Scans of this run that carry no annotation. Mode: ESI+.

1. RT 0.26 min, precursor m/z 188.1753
<Mz>188.1738 172.1545 171.1492 129.0625 118.0977 117.1027 100.0760</Mz>
<y>100 4 7 5 4 13 20</y>

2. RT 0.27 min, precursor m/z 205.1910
<Mz>205.1927 184.0143 147.0478 146.9756 132.1004 130.1216 127.0412 112.1128</Mz>
<y>26 4 4 6 13 100 5 4</y>

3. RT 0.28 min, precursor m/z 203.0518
<Mz>203.0508 187.0366 186.1066 186.0760 184.0893 168.1010 162.0561 158.1303 157.0741 156.0649 144.0641 142.0485 138.0602 130.1224 126.0956 116.0723 114.0648 86.0954</Mz>
<y>100 4 6 10 4 5 4 8 4 5 7 5 5 8 5 12 65 4</y>

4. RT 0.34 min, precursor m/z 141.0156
<Mz>141.0153 123.0555 123.0232 122.0420 122.0196 112.0141 101.0234 97.9686 97.0328 95.0595 86.0611 81.0433</Mz>
<y>100 53 4 2 3 3 2 2 2 10 3 10</y>

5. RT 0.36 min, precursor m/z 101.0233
<Mz>101.0223 83.0051</Mz>
<y>100 2</y>

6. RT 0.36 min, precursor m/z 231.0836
<Mz>231.0866 214.9869 213.0980 205.0146 199.7787 172.0955 170.1186 170.0513 168.0604 167.1269 144.0519 128.0706 118.0859 111.9651 110.0600 100.0755 90.0569 84.0798</Mz>
<y>100 6 7 9 6 10 8 7 8 7 7 10 10 6 6 9 7 14</y>

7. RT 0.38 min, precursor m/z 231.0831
<Mz>231.0858 215.1084 212.0932 200.9877 196.0444 172.0928 166.0917 141.0201 139.1071 135.0851 132.0786 128.1090 128.0714 127.0702 125.0042 124.0782 100.0736 97.0418</Mz>
<y>100 16 16 18 12 15 12 17 13 11 19 12 14 12 11 12 34 11</y>

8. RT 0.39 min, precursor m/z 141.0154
<Mz>141.0150 131.9754 123.0570 115.9788 112.0396 111.0379 95.0603 84.0798</Mz>
<y>100 3 5 4 5 2 2 2</y>

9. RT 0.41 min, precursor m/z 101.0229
<Mz>101.1193 101.0559 101.0225 100.0734</Mz>
<y>5 19 100 12</y>

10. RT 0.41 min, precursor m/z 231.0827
<Mz>231.0820 214.1048 214.0707 213.1233 207.0098 206.9616 192.9978 191.1048 189.0831 174.9675 153.0530 142.0212 134.0788 123.0943 115.0514 114.0905 113.0340 109.0751</Mz>
<y>100 9 8 8 15 8 8 8 9 12 8 16 9 9 12 9 8 8</y>

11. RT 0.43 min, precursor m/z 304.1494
<Mz>304.1466 302.1285 287.1387 286.1477 243.1703 243.0686 238.1079 222.9914 187.0560 186.0669 185.0910 182.0790 165.0537 142.0855 132.0815 121.9953 116.0699 84.0806</Mz>
<y>100 30 17 28 17 14 16 14 17 14 17 18 12 30 13 12 29 22</y>

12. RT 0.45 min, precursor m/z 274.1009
<Mz>257.0613 255.1060 255.0543 238.0873 227.1091 221.0422 211.0140 194.0038 192.9984 192.0690 174.9913 156.9776 155.0758 147.1004 141.0635 132.0995 128.9853 112.0760</Mz>
<y>19 19 20 15 17 16 36 30 100 17 98 34 15 18 15 16 14 14</y>

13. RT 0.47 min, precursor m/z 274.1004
<Mz>274.1023 272.1192 257.0615 255.0969 238.0717 211.0080 197.0898 196.0703 194.0009 193.0010 190.9614 174.9919 156.9807 155.0252 137.0300 134.0969 114.0842 112.0739</Mz>
<y>26 7 8 8 14 14 17 14 10 100 16 57 10 7 8 7 8 13</y>

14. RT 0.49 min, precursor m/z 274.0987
<Mz>257.1111 228.1009 227.1124 220.1388 211.0129 194.0062 193.0422 193.0026 177.1134 174.9920 173.0128 156.9797 155.0368 141.0638 132.0878 127.0345 118.0640 84.0780</Mz>
<y>13 14 13 10 30 12 11 98 11 100 9 18 16 10 9 16 9 9</y>

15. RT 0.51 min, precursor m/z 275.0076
<Mz>275.0039 259.1355 238.0686 226.0772 216.0830 211.0117 203.0412 195.0325 193.0036 184.0531 175.9929 174.9937 165.0684 156.9817 131.0790 130.0822 124.0338 110.9841</Mz>
<y>31 16 20 15 14 27 16 16 85 20 17 100 14 59 14 21 15 14</y>

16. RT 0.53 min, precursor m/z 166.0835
<Mz>162.0107 151.1000 149.0462 143.9939 135.0678 131.0713 125.0216 124.0495 123.0446 121.0820 120.0812 119.0967 119.0542 113.0091 107.0505 103.0460 95.0498 84.9596</Mz>
<y>8 6 33 8 4 5 5 6 9 4 100 5 4 5 4 5 4 18</y>

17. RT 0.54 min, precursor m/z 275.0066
<Mz>273.1632 258.1110 257.1078 256.9958 255.0607 226.0517 216.0853 212.0892 211.0077 195.0010 193.0004 174.9932 156.9788 130.0564 115.1014 114.0615 110.9747 89.0583</Mz>
<y>8 12 8 10 6 7 8 12 29 6 100 58 46 6 7 7 9 8</y>

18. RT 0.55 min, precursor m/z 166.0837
<Mz>166.0819 161.9891 156.0243 149.0816 149.0470 148.9777 132.0527 131.0675 131.0524 124.0480 121.0833 121.0655 120.0806 110.0123 104.0544 95.0501 89.0595 80.0569</Mz>
<y>100 4 5 3 7 4 3 6 3 7 8 4 80 4 3 4 3 4</y>

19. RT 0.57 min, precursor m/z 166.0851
<Mz>166.0851 162.0087 160.0433 156.0186 154.0184 153.0419 149.0692 144.0012 142.0786 125.9888 123.0435 121.0798 120.0797 97.0695 95.0581 84.9587</Mz>
<y>100 4 3 4 5 4 3 5 3 4 10 16 90 4 3 3</y>

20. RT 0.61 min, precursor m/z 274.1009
<Mz>274.1035 267.0532 257.0552 255.1141 254.0986 226.0610 207.0730 199.0733 193.0405 193.0018 182.0424 181.0462 154.0706 131.9762 126.0515 121.9671 114.0645 88.0377</Mz>
<y>100 14 11 12 11 11 13 11 11 13 12 15 10 10 11 12 15 11</y>

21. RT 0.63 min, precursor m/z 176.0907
<Mz>176.0900 159.0806 159.0528 158.0008 152.9967 149.0119 147.0648 146.9889 133.0005 132.9576 131.0518 130.0889 130.0721 130.0461 129.8611 116.0656 84.0440 79.0458</Mz>
<y>100 14 8 15 9 6 9 7 6 6 12 27 6 25 6 5 41 9</y>

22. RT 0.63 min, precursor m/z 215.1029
<Mz>215.1039 204.0499 197.0968 196.1030 191.0420 191.0003 181.0671 180.0830 179.0779 171.0946 169.9866 167.0811 161.0688 138.0540 128.0373 122.0595 86.9563 84.0820</Mz>
<y>100 8 8 12 14 8 9 11 19 11 8 12 11 9 12 8 9 11</y>

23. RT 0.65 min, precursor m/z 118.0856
<Mz>118.0854 100.0744</Mz>
<y>100 14</y>

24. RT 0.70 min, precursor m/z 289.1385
<Mz>289.1369 287.1642 278.0638 271.1294 270.1003 255.1371 253.1234 244.1421 244.1175 219.9749 212.1210 176.0467 173.1172 171.0664 158.0946 142.0497 116.0690 113.0801</Mz>
<y>100 5 7 9 6 5 10 5 9 5 5 6 7 9 5 5 9 5</y>

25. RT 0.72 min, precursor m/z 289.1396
<Mz>289.1411 272.1154 272.0801 270.1048 270.0419 258.0513 244.1092 243.1339 228.0537 182.0879 175.0947 161.0692 157.0881 146.0853 144.1027 135.0930 119.0178 100.0775</Mz>
<y>100 10 11 12 10 11 23 10 11 15 22 10 11 24 10 12 10 10</y>

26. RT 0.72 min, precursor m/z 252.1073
<Mz>252.1097 209.0506 207.0832 206.0612 205.0815 195.1114 190.0676 166.0860 154.0332 148.0765 144.0451 137.0648 137.0480 136.0610 135.0575 119.0622 110.0726 98.0218</Mz>
<y>21 17 11 11 14 14 14 13 12 13 12 35 12 100 12 14 15 11</y>

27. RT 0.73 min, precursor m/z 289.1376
<Mz>289.1400 283.0800 272.1191 271.0964 253.1161 244.1150 230.0350 228.0876 217.0991 205.1147 205.0957 193.0959 189.0457 175.0847 163.1298 162.0723 145.0799 128.0686</Mz>
<y>100 8 9 9 9 31 7 8 15 11 7 8 8 14 9 8 9 9</y>

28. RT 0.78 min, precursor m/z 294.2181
<Mz>294.2153 277.1870 276.1449 275.0993 275.0551 247.1049 230.1350 219.0603 214.0383 212.1053 206.1178 206.0887 184.0980 180.0406 168.0693 144.0676 136.9304 110.0720</Mz>
<y>78 25 33 15 12 15 22 16 13 18 100 11 11 19 12 17 12 13</y>

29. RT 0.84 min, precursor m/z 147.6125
<Mz>139.0959 136.9534 129.1412 113.1148 107.0496 102.0566 84.9619</Mz>
<y>4 9 9 9 100 8 10</y>

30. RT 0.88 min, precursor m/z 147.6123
<Mz>139.1008 130.0877 129.1333 127.0086 121.0739 121.0380 108.0510 107.0488 104.0084</Mz>
<y>21 14 11 10 13 8 19 100 8</y>

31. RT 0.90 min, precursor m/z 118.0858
<Mz>118.0844 101.0587 85.9420</Mz>
<y>100 15 11</y>

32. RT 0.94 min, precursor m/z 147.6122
<Mz>146.0157 139.0961 136.9530 129.1380 121.0620 112.1103 108.0530 107.0479 84.0827</Mz>
<y>4 6 5 24 5 5 4 100 4</y>

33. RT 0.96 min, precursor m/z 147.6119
<Mz>139.0985 130.0856 129.1368 121.0637 112.1106 108.0518 107.0489 103.0738 84.9582 75.0917</Mz>
<y>7 3 15 8 15 8 100 5 4 4</y>

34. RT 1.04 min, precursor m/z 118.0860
<Mz>118.1207 118.0867 118.0412</Mz>
<y>15 100 8</y>

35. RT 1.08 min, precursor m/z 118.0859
<Mz>118.1539 118.1272 118.0860 117.0205</Mz>
<y>6 8 100 11</y>

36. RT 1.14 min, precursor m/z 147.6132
<Mz>139.1031 130.0103 129.1489 129.1340 121.0636 107.0502 77.0407</Mz>
<y>11 10 14 9 100 51 20</y>

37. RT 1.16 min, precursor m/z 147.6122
<Mz>139.0971 130.0900 129.1361 127.0083 122.0670 121.0639 118.9400 116.0102 112.1090 110.0427 107.0459 92.9602 90.9466 87.0058 84.9613 84.0789 79.0563</Mz>
<y>23 14 26 10 9 100 7 13 14 5 9 9 10 13 13 11 11</y>

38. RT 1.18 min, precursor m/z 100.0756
<Mz>100.0737 90.9512</Mz>
<y>100 10</y>

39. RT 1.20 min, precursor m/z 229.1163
<Mz>229.1170 220.1419 211.1420 211.1166 210.0904 207.0970 202.1081 200.0337 194.9697 185.1265 172.0681 166.0803 163.9361 133.0262 122.0237 116.0618 114.0664 110.0805</Mz>
<y>100 27 34 45 31 27 31 38 30 47 26 37 32 34 27 28 34 29</y>

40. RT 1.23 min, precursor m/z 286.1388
<Mz>286.1415 284.1794 282.8870 251.1333 215.1443 213.0737 207.1267 203.0806 197.0959 172.0315 153.0397 140.0688 137.0561 130.0861 122.0290 116.0679 115.0941 112.0734</Mz>
<y>100 48 30 31 51 30 30 36 35 36 94 84 46 33 30 40 36 64</y>

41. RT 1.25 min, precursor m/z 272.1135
<Mz>272.1122 255.1400 255.0717 254.0955 253.1147 229.0690 211.0556 205.0965 189.1017 189.0128 183.0714 162.0570 158.0860 148.0781 140.0730 132.0710 128.0346 116.0704</Mz>
<y>100 13 12 12 19 18 10 20 18 12 10 12 15 10 13 9 10 11</y>

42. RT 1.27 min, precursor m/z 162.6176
<Mz>155.1137 154.1047 154.0686 146.1641 138.0644 137.0595 136.9544 129.1378 122.0382 117.0544</Mz>
<y>5 30 5 24 12 100 3 8 9 3</y>

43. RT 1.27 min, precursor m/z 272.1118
<Mz>272.1100 270.1304 255.1400 253.1515 253.1202 236.0951 235.1100 227.1012 219.1106 211.1113 210.0381 164.1030 159.0910 136.0573 130.0829 115.0818 112.0761 112.0528</Mz>
<y>100 12 12 16 12 24 16 12 12 13 12 14 14 11 16 12 16 24</y>

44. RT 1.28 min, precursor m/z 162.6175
<Mz>154.1071 151.0688 147.1687 146.1640 138.0623 137.0593 129.1392 117.0851 112.1113 100.0739 89.0237</Mz>
<y>9 3 3 35 9 100 9 3 5 6 4</y>

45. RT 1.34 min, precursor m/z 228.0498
<Mz>228.0473 212.0894 209.0691 208.7635 205.1214 204.1175 204.0881 202.0498 193.1059 184.0971 182.0458 175.0977 154.0583 151.0885 140.0771 139.0454 133.0315 116.0693</Mz>
<y>100 19 12 8 10 9 9 9 8 18 25 9 20 12 10 11 22 24</y>

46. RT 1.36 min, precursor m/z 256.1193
<Mz>256.1191 239.1343 238.1055 237.1248 219.1132 210.1068 198.1121 197.1318 195.0775 182.0951 181.0650 179.0755 175.1228 166.0532 148.1139 137.0688 135.0473 128.1077</Mz>
<y>95 31 20 45 32 33 50 22 22 22 21 19 100 21 51 22 25 20</y>

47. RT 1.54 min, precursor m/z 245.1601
<Mz>245.1588 228.1285 228.0928 226.0651 221.0963 213.1276 202.0830 187.0014 180.0740 172.0067 165.0587 156.1034 151.0844 149.0602 114.0669 86.0971 84.0808 83.0662</Mz>
<y>100 10 10 12 11 11 12 12 10 11 14 9 11 11 31 22 9 11</y>

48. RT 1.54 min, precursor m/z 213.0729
<Mz>213.0714 210.0612 207.0895 201.0078 169.1414 168.0666 166.0591 165.0851 162.0569 153.1066 152.1450 151.9498 147.0997 138.0520 125.1060 116.0655 110.0622 84.9476</Mz>
<y>100 8 10 10 12 8 31 15 7 8 11 10 9 7 8 7 8 8</y>

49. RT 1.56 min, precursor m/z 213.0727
<Mz>213.0749 211.0516 197.2427 197.0827 189.0262 188.0651 184.1025 179.1066 178.0330 166.0607 153.0928 149.1042 148.0437 142.0619 124.0448 115.0767 99.0439 96.0423</Mz>
<y>100 10 12 11 14 14 9 13 11 19 8 13 21 15 16 10 10 8</y>

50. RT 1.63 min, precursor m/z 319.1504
<Mz>319.1501 317.1534 303.1250 303.1002 302.1263 284.1188 278.1373 277.1282 275.1643 260.1250 260.0970 259.1173 249.1333 233.1417 233.0834 231.0763 230.0983 203.0822</Mz>
<y>100 4 4 3 26 4 4 50 4 4 6 15 4 3 3 8 5 4</y>

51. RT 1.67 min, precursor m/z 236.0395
<Mz>236.0399 226.0086 221.0233 217.0735 213.0982 212.1130 212.0197 208.0107 205.0135 204.1392 204.0249 192.0668 191.0438 187.0043 184.0296 162.0553 144.0451 116.0480</Mz>
<y>56 25 66 18 36 23 35 30 20 18 30 24 19 22 25 100 56 25</y>

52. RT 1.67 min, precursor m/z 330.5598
<Mz>315.1068 312.0684 300.0399 283.0288 282.0243 238.0371 228.0498 211.0781 210.0453 209.0622 208.0619 208.0235 203.0196 190.0557 163.0573 162.0551 147.0455 116.0656</Mz>
<y>6 6 8 8 42 14 7 7 12 9 40 6 7 11 20 100 7 6</y>

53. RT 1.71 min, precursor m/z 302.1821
<Mz>302.1822 300.1491 286.1274 285.1203 271.1440 236.0713 218.0753 201.1251 200.1369 182.0823 162.0536 157.1342 148.1104 134.1116 132.1028 130.1195 120.0779 101.0554</Mz>
<y>100 71 26 24 26 33 24 34 29 38 26 31 29 27 23 24 26 25</y>

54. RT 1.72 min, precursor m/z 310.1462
<Mz>310.1458 308.1807 308.1205 295.0813 291.1334 291.0821 273.0847 261.0670 215.0765 164.0681 150.0559 148.0207 147.1125 146.0266 125.0606 120.0798 116.1057 86.0622</Mz>
<y>100 7 3 2 1 2 2 2 1 2 1 2 2 27 2 1 2 1</y>

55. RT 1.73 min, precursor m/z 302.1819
<Mz>300.2167 300.1631 285.1213 285.0974 284.1615 269.1029 231.1044 225.1024 215.1059 211.1040 195.0902 185.1297 175.1133 167.0735 137.0602 130.0658 100.0497 86.0976</Mz>
<y>41 46 71 42 43 50 55 40 70 48 84 80 50 39 100 54 65 61</y>

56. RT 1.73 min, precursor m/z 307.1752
<Mz>307.1751 305.1659 292.1638 290.1034 288.1144 288.0782 243.0810 238.0729 199.0448 164.0662 162.0524 156.0770 147.1107 146.0572 146.0284 120.0824 112.0857 107.0550</Mz>
<y>100 6 3 3 3 4 4 2 3 3 2 5 3 2 7 3 19 2</y>

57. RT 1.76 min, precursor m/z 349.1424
<Mz>347.2011 347.1634 347.1207 332.1430 331.1260 329.1142 311.0990 301.1146 284.1137 259.1086 244.0792 209.0759 176.1190 170.0795 167.1151 167.0693 128.0675 120.0805</Mz>
<y>28 39 84 27 100 46 31 23 22 27 23 24 26 27 33 24 34 34</y>

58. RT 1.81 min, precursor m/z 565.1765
<Mz>563.2224 563.1794 562.1893 460.9156 456.2164 434.1328 433.1324 307.1087 286.0480 248.1303 237.1264 223.0882 215.0707 195.0503 183.0698 175.1062 127.0392 84.0792</Mz>
<y>16 12 14 10 14 17 67 10 11 11 10 13 11 8 11 10 100 11</y>

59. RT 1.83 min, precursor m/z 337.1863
<Mz>337.1853 335.1515 335.1107 321.1785 317.1840 317.1540 291.1209 276.1228 231.0569 215.1395 178.0760 177.1419 167.0711 144.1068 143.1234 123.0427 120.0496 112.0876</Mz>
<y>100 5 6 6 6 5 6 4 6 7 6 4 9 4 6 5 5 27</y>

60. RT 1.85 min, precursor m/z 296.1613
<Mz>296.1598 294.1681 281.1008 279.2182 258.1710 250.0965 180.1002 176.0578 175.0414 173.0749 162.1053 157.1354 133.1017 126.0555 123.0233 122.0274 101.0377 84.0815</Mz>
<y>100 17 9 11 9 12 14 13 9 9 11 16 12 12 8 9 10 21</y>

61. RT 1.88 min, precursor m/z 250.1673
<Mz>250.1689 242.1516 242.0996 232.0374 230.0826 206.1188 206.0349 187.1062 149.0561 145.1051 132.9595 130.1230 129.1399 112.1101 108.0506 107.0483 107.0278 84.0810</Mz>
<y>36 6 4 4 5 10 5 4 10 4 5 5 12 16 8 100 4 5</y>

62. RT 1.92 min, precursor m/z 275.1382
<Mz>275.1387 273.1819 273.0667 271.1326 269.0525 265.1488 258.1278 256.1069 255.1731 230.0815 194.1100 187.1016 186.1454 179.0694 119.0881 118.0025 116.0713 92.0540</Mz>
<y>100 51 9 8 12 9 11 9 15 10 8 10 8 8 8 9 21 8</y>

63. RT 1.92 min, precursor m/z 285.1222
<Mz>285.1234 283.1078 283.0522 267.1556 267.1074 252.0545 249.0817 206.1591 198.0882 197.1105 197.0553 188.0726 185.0852 184.0766 181.0479 140.0425 116.0724 107.0299</Mz>
<y>100 15 14 11 16 16 10 12 12 12 13 20 13 12 12 13 10 11</y>

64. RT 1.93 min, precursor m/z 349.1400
<Mz>349.1448 347.1725 347.1270 332.1302 331.1280 286.1115 271.1067 255.0853 254.0817 248.1603 243.0756 194.0965 180.0780 170.0630 169.0712 159.0788 123.0503 86.0953</Mz>
<y>33 38 15 15 100 9 30 10 28 14 14 10 24 12 9 9 10 13</y>

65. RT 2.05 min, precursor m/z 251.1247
<Mz>251.1209 245.1354 241.0317 240.1661 231.0772 219.0834 216.7857 209.0486 207.1014 206.0217 204.9996 166.0986 164.1260 163.0152 159.0444 157.1052 147.1695 130.0869</Mz>
<y>100 9 22 9 9 10 10 11 8 10 9 11 8 10 8 10 8 9</y>

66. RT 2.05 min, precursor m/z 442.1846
<Mz>440.2630 440.2351 440.1983 425.1147 399.2081 325.1501 325.1305 272.1759 251.1266 240.0668 217.1234 214.0463 192.0660 177.0572 130.0853 129.1008 116.0697 86.0970</Mz>
<y>37 31 58 24 20 23 22 20 79 20 18 100 18 21 17 18 32 47</y>

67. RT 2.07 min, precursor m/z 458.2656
<Mz>458.2635 456.2913 456.2543 456.1918 455.2403 442.2469 441.2320 439.1778 276.2006 223.1132 222.1112 220.1319 207.1223 206.1178 205.1312 201.0563 165.0523 86.0971</Mz>
<y>100 5 5 8 5 4 7 5 5 3 9 3 5 26 5 4 3 5</y>

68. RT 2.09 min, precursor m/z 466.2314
<Mz>466.2288 464.2274 464.1924 464.1408 398.6600 378.1373 354.1134 321.0735 269.0796 256.0739 233.0616 205.0664 203.0776 193.1354 141.0508 132.0793 116.0698 86.0966</Mz>
<y>100 21 20 15 10 13 9 24 9 10 11 15 16 10 11 11 18 16</y>

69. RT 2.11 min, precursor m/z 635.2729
<Mz>635.2747 633.3134 633.2647 633.1509 555.3226 431.1910 394.2877 393.2865 346.1419 343.1406 320.2097 319.1980 249.1326 248.1259 238.0934 191.0699 155.1200 129.1369</Mz>
<y>80 6 5 5 6 6 23 100 5 5 8 24 9 27 6 60 7 11</y>

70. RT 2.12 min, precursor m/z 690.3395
<Mz>690.3366 688.3239 688.2625 673.3312 672.3265 654.3309 636.3041 424.1918 347.1277 329.1245 311.0997 301.1221 250.1045 248.0947 230.0884 214.1275 213.1233 212.0724</Mz>
<y>67 15 8 9 18 6 7 9 7 15 10 7 7 14 6 8 100 9</y>

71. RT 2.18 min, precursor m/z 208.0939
<Mz>208.0948 205.0589 199.1466 199.0891 193.1772 190.0684 184.0453 176.0862 175.1240 164.1079 163.0848 149.0936 143.0871 133.0987 133.0636 131.0862 121.1036 107.0838</Mz>
<y>100 10 7 8 8 11 8 8 8 7 18 10 8 8 9 7 34 7</y>

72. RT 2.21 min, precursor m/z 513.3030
<Mz>513.3052 511.2802 511.2290 511.1635 499.3246 421.7452 421.2360 402.2602 399.2189 284.1969 284.1671 254.1481 233.0883 185.1270 157.1337 155.0798 130.0667 86.0971</Mz>
<y>100 13 10 9 18 16 39 9 9 21 11 19 8 38 52 9 9 22</y>

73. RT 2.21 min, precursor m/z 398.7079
<Mz>398.7057 381.2071 364.1110 360.1782 350.1246 335.2069 275.1192 225.1155 203.1418 182.0829 180.0643 179.0695 162.0504 161.0679 159.0793 137.0564 120.0813 86.0973</Mz>
<y>36 32 26 40 27 27 27 26 46 33 34 81 27 27 26 28 28 100</y>

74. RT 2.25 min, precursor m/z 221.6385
<Mz>220.0816 207.1268 207.0917 206.1165 206.0873 205.0124 204.1387 183.0825 179.0339 173.0767 153.0919 139.0912 127.1098 119.0592 118.0787 110.1050 109.1017 107.0481</Mz>
<y>8 7 8 68 8 11 12 7 7 7 7 9 7 9 8 7 6 100</y>

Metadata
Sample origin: Mus musculus
Mass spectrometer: maXis
Material: feces
Treatment: poly I:C, Streptococcus
Title: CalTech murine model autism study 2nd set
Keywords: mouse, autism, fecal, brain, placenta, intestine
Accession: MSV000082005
